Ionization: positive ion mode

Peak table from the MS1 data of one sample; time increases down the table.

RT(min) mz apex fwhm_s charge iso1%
15.82 553.547 4.6e1 8 - -
15.82 560.519 4.3e1 45 - -
15.82 567.559 4.2e1 6 - -
15.82 595.598 3.4e1 4 - -
15.82 661.643 2.8e1 5 - -
15.82 716.688 2.6e1 9 - -
15.83 590.563 6.9e1 34 - -
15.83 607.598 4.5e1 10 - -
15.83 684.642 2.6e1 4 - -
15.83 273.170 2.6e1 6 - -
15.83 436.363 2.3e1 7 - -
15.84 566.563 9.0e1 31 - -
15.84 564.553 7.9e1 5 - -
15.84 612.495 3.5e1 4 - -
15.84 628.581 3.2e1 7 - -
15.84 528.556 2.3e1 4 - -
15.85 650.653 6.5e1 24 1 51
15.85 678.678 4.3e1 4 - -
15.85 532.478 2.9e1 9 - -
15.85 529.245 2.9e1 4 - -
15.85 719.704 2.3e1 5 - -
15.85 640.669 2.2e1 5 - -
15.86 550.531 6.3e1 9 - -
15.86 596.605 5.4e1 15 - -
15.86 574.532 4.8e1 22 - -
15.86 609.615 3.8e1 6 - -
15.86 688.672 3.4e1 5 - -
15.86 482.467 2.5e1 5 - -
15.86 604.578 7.2e1 31 1 56
15.86 485.345 6.9e1 5 - -
15.86 646.628 5.1e1 5 1 62
15.86 624.643 4.9e1 11 - -
15.86 664.671 4.8e1 6 - -
15.86 593.588 4.3e1 4 - -
15.86 702.684 4.1e1 9 - -
15.86 537.517 3.5e1 12 - -
15.86 603.558 3.2e1 4 - -
15.86 659.626 3.1e1 9 - -
15.86 640.575 3.1e1 5 - -
15.86 698.644 2.9e1 20 - -
15.86 694.718 2.4e1 3 - -
15.86 971.591 2.3e1 5 - -
15.87 599.409 8.8e1 14 - -
15.87 633.420 5.5e1 4 - -
15.87 652.669 5.1e1 10 - -
15.87 616.413 3.7e1 4 - -
15.87 584.611 3.4e1 4 - -
15.87 572.522 2.6e1 4 - -
15.88 562.535 6.2e1 48 - -
15.88 601.415 6.0e1 4 - -
15.88 630.592 5.8e1 25 - -
15.88 339.183 5.6e1 2 - -
15.88 338.341 3.3e1 9 - -
15.88 673.647 3.0e1 5 - -
15.88 569.578 2.9e1 8 - -
15.88 549.524 2.6e1 8 - -
15.88 655.389 2.3e1 3 - -
15.88 649.418 2.3e1 6 - -
15.88 804.562 2.2e1 4 - -
15.88 657.602 2.1e1 4 - -
15.89 552.549 8.2e1 11 - -
15.89 380.208 7.3e1 4 - -
15.89 782.563 7.3e1 14 - -
15.89 624.631 5.7e1 12 - -
15.89 631.587 3.7e1 7 - -
15.90 582.597 5.3e1 10 - -
15.90 607.608 5.0e1 3 - -
15.90 565.540 4.5e1 4 - -
15.90 649.636 3.4e1 5 - -
15.90 583.409 2.9e1 3 - -
15.90 145.956 2.8e1 4 - -
15.90 482.456 2.5e1 3 - -
15.90 927.246 2.1e1 3 - -
15.91 546.498 3.3e1 10 - -
15.91 716.695 2.7e1 5 - -
15.91 406.332 2.2e1 7 - -
15.91 634.623 6.7e1 5 - -
15.91 567.568 4.7e1 10 - -
15.91 534.502 3.7e1 9 - -
15.91 756.555 3.0e1 4 - -
15.91 696.657 2.9e1 8 - -
15.91 661.632 2.9e1 6 - -
15.91 575.532 2.9e1 6 - -
15.91 670.632 2.7e1 5 - -
15.92 606.589 7.3e1 2 - -
15.92 632.612 6.2e1 8 - -
15.92 554.557 6.1e1 12 - -
15.92 610.621 5.4e1 22 - -
15.92 539.525 3.8e1 6 - -
15.92 703.673 2.5e1 4 - -
15.92 742.700 2.1e1 6 - -
15.93 592.575 8.1e1 12 1 58
15.93 441.312 6.9e1 14 - -
15.93 591.560 5.1e1 18 - -
15.93 674.656 5.0e1 9 - -
15.93 676.669 4.8e1 14 1 46
15.93 690.681 4.7e1 10 - -
15.93 607.585 4.7e1 3 - -
15.93 579.572 4.4e1 8 - -
15.93 692.700 4.1e1 5 - -
15.93 672.645 3.8e1 15 - -
15.93 556.580 3.3e1 7 - -
15.93 720.734 2.2e1 3 - -
15.94 564.549 7.9e1 12 - -
15.94 523.358 7.0e1 5 - -
15.94 608.609 6.9e1 6 - -
15.94 562.528 5.2e1 5 - -
15.94 704.698 3.1e1 4 - -
15.94 629.571 2.6e1 7 - -
15.94 518.454 2.3e1 5 - -
15.94 273.168 2.2e1 4 - -
15.94 655.583 2.1e1 4 - -
15.95 552.543 7.7e1 14 - -
15.95 773.512 5.7e1 3 - -
15.95 787.452 4.9e1 8 - -
15.95 579.563 4.8e1 5 - -
15.95 577.547 4.5e1 4 - -
15.95 816.531 3.2e1 5 - -
15.95 146.981 3.1e1 12 - -
15.95 551.525 3.0e1 4 - -
15.95 471.241 2.9e1 4 - -
15.95 783.572 2.9e1 5 - -
15.95 354.370 2.7e1 6 - -
15.96 608.602 7.8e1 10 - -
15.96 550.535 6.2e1 11 - -
15.96 611.471 5.5e1 5 - -
15.96 598.612 4.6e1 4 - -
15.96 567.572 3.6e1 6 - -
15.96 635.632 3.6e1 8 - -
15.96 243.889 2.7e1 8 - -
15.97 538.537 7.4e1 17 - -
15.97 660.641 6.6e1 24 - -
15.97 540.548 5.7e1 25 1 55
15.97 602.556 5.3e1 7 - -
15.97 572.511 2.8e1 19 - -
15.97 498.500 2.6e1 7 - -
15.97 757.552 2.1e1 8 - -
15.97 664.669 5.5e1 12 - -
15.97 628.574 3.8e1 8 - -
15.97 512.509 2.8e1 4 - -
15.97 523.499 2.6e1 20 - -
15.98 672.633 4.4e1 12 - -
15.98 672.426 4.1e1 6 - -
15.98 650.425 3.2e1 4 - -
15.98 645.601 3.1e1 8 - -
15.98 555.562 2.5e1 6 - -
15.98 537.509 2.3e1 5 - -
15.98 716.712 2.3e1 4 - -
15.99 633.413 7.9e1 5 1 54
15.99 576.546 6.7e1 19 - -
15.99 616.412 6.2e1 4 - -
15.99 568.571 6.2e1 4 - -
15.99 646.617 6.1e1 7 - -
15.99 596.612 5.3e1 5 - -
15.99 383.262 4.8e1 3 - -
15.99 603.566 3.9e1 19 - -
15.99 688.677 3.8e1 4 - -
15.99 181.121 3.8e1 4 - -
15.99 567.563 3.8e1 4 - -
15.99 718.710 3.3e1 6 - -
15.99 632.399 2.5e1 3 - -
15.99 671.622 2.1e1 3 - -
16.00 615.404 7.9e1 5 - -
16.00 602.560 5.9e1 18 - -
16.00 650.407 4.4e1 3 - -
16.00 642.593 4.3e1 20 - -
16.00 676.679 4.1e1 5 - -
16.00 435.288 3.9e1 4 - -
16.00 609.609 3.7e1 7 - -
16.00 467.286 3.6e1 2 - -
16.00 680.699 3.6e1 8 - -
16.00 549.512 3.1e1 14 - -
16.00 669.612 2.5e1 6 - -
16.00 679.693 2.4e1 5 - -
16.00 639.398 2.4e1 4 - -
16.01 250.177 8.9e1 5 - -
16.01 553.543 4.1e1 4 - -
16.01 633.615 3.5e1 12 - -
16.01 413.270 3.4e1 11 - -
16.01 661.430 3.2e1 4 - -
16.01 313.314 2.9e1 4 - -
16.01 443.242 2.7e1 3 - -
16.01 720.711 2.3e1 4 - -
16.02 756.535 5.1e1 5 - -
16.02 652.664 4.7e1 6 - -
16.02 577.552 4.2e1 12 - -
16.02 620.608 9.7e1 20 - -
16.02 332.294 9.6e1 5 1 26
16.02 407.276 8.3e1 4 - -
16.02 310.823 8.2e1 3 - -
16.02 310.732 6.4e1 2 - -
16.02 421.256 6.3e1 3 - -
16.02 439.269 5.9e1 4 - -
16.02 275.276 5.5e1 3 - -
16.02 643.580 2.7e1 7 - -
16.03 689.663 3.0e1 3 - -
16.04 222.147 8.1e1 4 - -
16.04 622.622 7.5e1 26 - -
16.04 615.547 3.2e1 6 - -
16.04 705.711 2.2e1 4 - -
